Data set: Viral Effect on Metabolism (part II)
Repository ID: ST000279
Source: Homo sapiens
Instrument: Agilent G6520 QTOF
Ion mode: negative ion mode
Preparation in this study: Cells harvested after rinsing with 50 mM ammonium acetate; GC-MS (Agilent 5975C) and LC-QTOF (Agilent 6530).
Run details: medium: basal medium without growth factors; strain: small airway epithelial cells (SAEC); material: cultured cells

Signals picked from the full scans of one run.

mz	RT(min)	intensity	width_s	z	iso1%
195.041	31.08	1.2e3	24	-	-
269.042	31.13	1.2e3	10	-	-
248.051	31.18	1.8e3	17	-	-
969.000	31.18	1.4e3	214	-	-
254.022	31.18	1.2e3	72	-	-
135.971	31.20	1.2e3	133	-	-
263.044	31.21	2.1e3	7	-	-
291.104	31.21	1.4e3	8	-	-
434.292	31.25	1.2e3	20	-	-
423.094	31.26	1.2e3	19	-	-
119.137	31.26	1.1e3	39	-	-
194.985	31.26	1.1e3	32	-	-
325.184	31.28	1.3e3	74	-	-
195.038	31.28	1.2e3	48	-	-
365.255	31.28	1.1e3	8	-	-
473.285	31.30	1.2e3	120	-	-
275.108	31.31	2.5e3	12	-	-
210.926	31.31	1.4e3	18	-	-
369.100	31.35	1.3e3	18	-	-
156.950	31.38	1.5e3	44	-	-
311.169	31.40	1.5e3	81	-	-
248.054	31.40	1.5e3	13	-	-
352.042	31.43	1.7e3	7	-	-
397.132	31.45	1.3e3	15	-	-
215.036	31.46	1.9e3	201	-	-
210.924	31.46	1.3e3	25	-	-
365.256	31.46	1.3e3	22	-	-
390.248	31.46	1.2e3	28	-	-
530.965	31.48	1.1e3	67	-	-
307.010	31.50	2.0e3	9	-	-
344.993	31.50	1.4e3	16	-	-
345.091	31.51	1.6e3	13	-	-
334.147	31.51	1.4e3	14	-	-
230.991	31.53	3.1e3	22	-	-
263.102	31.55	1.5e3	73	-	-
293.176	31.55	1.1e3	18	-	-
176.984	31.56	1.2e3	15	-	-
318.150	31.58	1.3e3	14	-	-
117.000	31.60	1.4e3	25	-	-
383.120	31.60	1.3e3	51	-	-
291.102	31.61	1.7e3	19	-	-
287.101	31.61	1.2e3	49	-	-
461.290	31.63	1.7e3	50	-	-
397.137	31.65	1.3e3	102	-	-
367.063	31.65	1.1e3	18	-	-
129.092	31.65	1.1e3	117	-	-
434.286	31.66	1.1e3	35	-	-
275.216	31.68	1.0e3	11	-	-
261.123	31.71	1.1e3	6	-	-
293.179	31.80	1.4e3	39	-	-
390.249	31.80	1.1e3	53	-	-
307.012	31.81	2.2e3	88	-	-
261.057	31.86	2.0e3	199	-	-
194.938	31.86	1.6e3	9	-	-
183.008	31.88	1.4e3	170	-	-
449.283	31.88	1.1e3	25	-	-
327.016	31.90	2.3e3	170	-	-
194.985	31.90	1.5e3	33	-	-
178.984	31.90	1.1e3	65	-	-
210.926	31.93	1.1e3	5	-	-
220.065	32.00	2.0e3	218	-	-
262.074	32.00	1.8e3	33	-	-
269.247	32.00	1.2e3	113	-	-
255.025	32.01	2.0e3	10	-	-
480.967	32.01	1.2e3	8	-	-
369.101	32.01	1.1e3	89	-	-
423.094	32.01	1.1e3	16	-	-
418.252	32.03	1.3e3	18	-	-
475.292	32.03	1.1e3	9	-	-
407.278	32.05	1.4e3	141	-	-
210.924	32.05	1.2e3	13	-	-
352.087	32.05	1.2e3	28	-	-
383.120	32.06	1.3e3	39	-	-
361.190	32.06	1.2e3	32	-	-
291.101	32.11	2.3e3	45	-	-
316.063	32.11	1.1e3	166	-	-
119.136	32.15	1.2e3	12	-	-
365.264	32.15	1.1e3	11	-	-
188.940	32.15	1.1e3	64	-	-
326.022	32.15	1.0e3	55	-	-
196.994	32.16	1.6e3	6	-	-
311.166	32.16	1.3e3	9	-	-
461.290	32.16	1.2e3	36	-	-
345.088	32.20	2.0e3	159	-	-
138.019	32.20	1.0e3	77	-	-
237.091	32.21	1.3e3	111	-	-
287.045	32.23	1.1e3	11	-	-
156.951	32.25	1.3e3	14	-	-
117.001	32.25	1.0e3	12	-	-
292.891	32.28	1.3e3	97	-	-
263.041	32.30	2.7e3	69	-	-
336.898	32.31	1.0e3	41	-	-
271.028	32.35	2.1e3	7	-	-
397.137	32.38	1.1e3	56	-	-
311.169	32.40	1.5e3	98	-	-
418.251	32.40	1.2e3	17	-	-
287.099	32.40	1.0e3	4	-	-
276.050	32.41	1.2e3	108	-	-
262.074	32.43	2.0e3	123	-	-
116.999	32.43	1.0e3	23	-	-
